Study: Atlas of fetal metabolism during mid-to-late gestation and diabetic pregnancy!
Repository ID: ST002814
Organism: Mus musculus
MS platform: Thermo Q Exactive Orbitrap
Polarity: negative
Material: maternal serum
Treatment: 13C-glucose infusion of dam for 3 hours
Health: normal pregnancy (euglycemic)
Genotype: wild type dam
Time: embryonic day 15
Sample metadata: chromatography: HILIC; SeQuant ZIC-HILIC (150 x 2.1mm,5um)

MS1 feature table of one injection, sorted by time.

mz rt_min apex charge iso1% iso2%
885.5465 1.39 2.5e6 1 47 14
762.5050 1.39 9.6e5 1 57 19
866.5520 1.44 5.2e6 1 53 20
697.2884 1.44 5.1e6 1 37 9
842.5516 1.44 1.9e6 1 51 21
894.5830 1.44 1.3e6 1 56 24
870.5835 1.44 1.1e6 - - -
485.1569 1.44 7.3e5 1 31 -
485.2803 1.48 1.4e8 1 31 5
547.2805 1.48 4.3e7 1 33 6
311.1674 1.48 6.6e6 1 19 -
325.1828 1.48 6.2e6 1 18 5
339.1984 1.48 2.9e6 1 24 7
818.5522 1.48 2.3e6 1 58 27
653.2986 1.48 1.7e6 1 43 -
280.2932 1.48 1.1e6 - - -
846.5833 1.48 6.8e5 1 51 -
484.9994 1.48 6.4e5 - - -
298.9415 1.48 6.1e5 - - -
283.2630 1.53 7.1e7 1 19 2
279.2319 1.53 6.2e7 1 18 -
281.2476 1.53 4.4e7 1 19 -
327.2315 1.53 1.2e7 1 24 3
303.2318 1.53 4.2e6 1 25 -
297.1515 1.53 2.4e6 1 15 -
255.2752 1.53 1.6e6 1 17 -
255.3418 1.53 1.5e6 - - -
280.1333 1.53 1.5e6 - - -
255.2428 1.53 1.2e6 - - -
297.2424 1.53 9.8e5 1 28 -
305.2470 1.53 7.2e5 - - -
485.3972 1.53 6.6e5 - - -
299.2578 1.53 5.9e5 - - -
307.2632 1.53 4.7e5 - - -
255.2319 1.58 2.1e8 1 18 1
227.2004 1.58 1.2e8 1 13 1
253.2162 1.58 1.9e7 1 18 6
277.2163 1.58 9.9e6 1 19 -
447.1323 1.58 8.4e6 1 21 -
342.2633 1.58 7.4e6 1 23 -
280.1398 1.58 5.1e6 1 19 -
280.2795 1.58 4.2e6 1 21 -
324.2528 1.58 4.1e6 1 25 -
449.1485 1.58 3.1e6 1 23 -
280.2760 1.58 2.9e6 1 21 -
308.2946 1.58 2.9e6 1 25 -
385.1770 1.58 2.7e6 1 20 -
280.3194 1.58 2.6e6 - - -
280.3829 1.58 2.1e6 - - -
241.2161 1.58 1.7e6 1 15 -
280.2841 1.58 1.6e6 1 20 -
329.2472 1.58 1.5e6 1 29 -
70.0658 1.58 1.5e6 - - -
225.1848 1.58 1.5e6 - - -
280.3257 1.58 1.3e6 1 17 -
280.2007 1.58 1.2e6 1 20 -
269.2479 1.58 1.2e6 1 28 -
301.2156 1.58 1.0e6 1 33 -
280.2885 1.58 9.8e5 - - -
251.2003 1.58 9.5e5 - - -
271.2265 1.58 8.9e5 - - -
269.2114 1.58 8.7e5 - - -
276.2323 1.58 8.7e5 1 23 -
536.5019 1.58 8.5e5 1 34 -
267.2320 1.58 7.3e5 - - -
249.1847 1.58 7.2e5 - - -
326.2682 1.58 7.1e5 - - -
237.1487 1.58 6.6e5 - - -
322.2372 1.58 6.4e5 - - -
298.2372 1.58 6.3e5 - - -
239.2003 1.58 6.1e5 - - -
871.5860 1.58 6.1e5 1 40 -
283.1379 1.58 6.0e5 - - -
275.2006 1.58 5.5e5 - - -
283.2100 1.58 5.5e5 - - -
279.1095 1.58 5.4e5 - - -
278.1259 1.58 5.3e5 - - -
331.2631 1.58 5.2e5 - - -
508.4707 1.58 5.2e5 - - -
295.2263 1.58 5.2e5 - - -
223.1691 1.58 5.1e5 - - -
280.2633 1.62 6.3e8 1 19 2
278.2479 1.62 7.3e7 1 19 5
254.2479 1.62 3.0e7 1 18 2
282.2789 1.62 1.2e7 1 19 3
296.2581 1.62 5.3e6 1 16 -
292.2270 1.62 4.8e6 1 19 -
205.1584 1.62 3.4e6 1 16 -
199.1689 1.62 3.1e6 1 13 -
265.1070 1.62 2.4e6 1 18 -
310.2376 1.62 2.2e6 1 20 -
385.1641 1.62 2.2e6 1 24 -
294.2422 1.62 2.0e6 1 20 -
248.0792 1.62 1.1e6 2 31 -
241.1800 1.62 1.1e6 - - -
281.2126 1.62 9.4e5 - - -
340.2474 1.62 9.3e5 1 21 -
355.1665 1.62 9.3e5 1 22 -
197.1532 1.62 9.2e5 - - -
251.1280 1.62 9.1e5 - - -
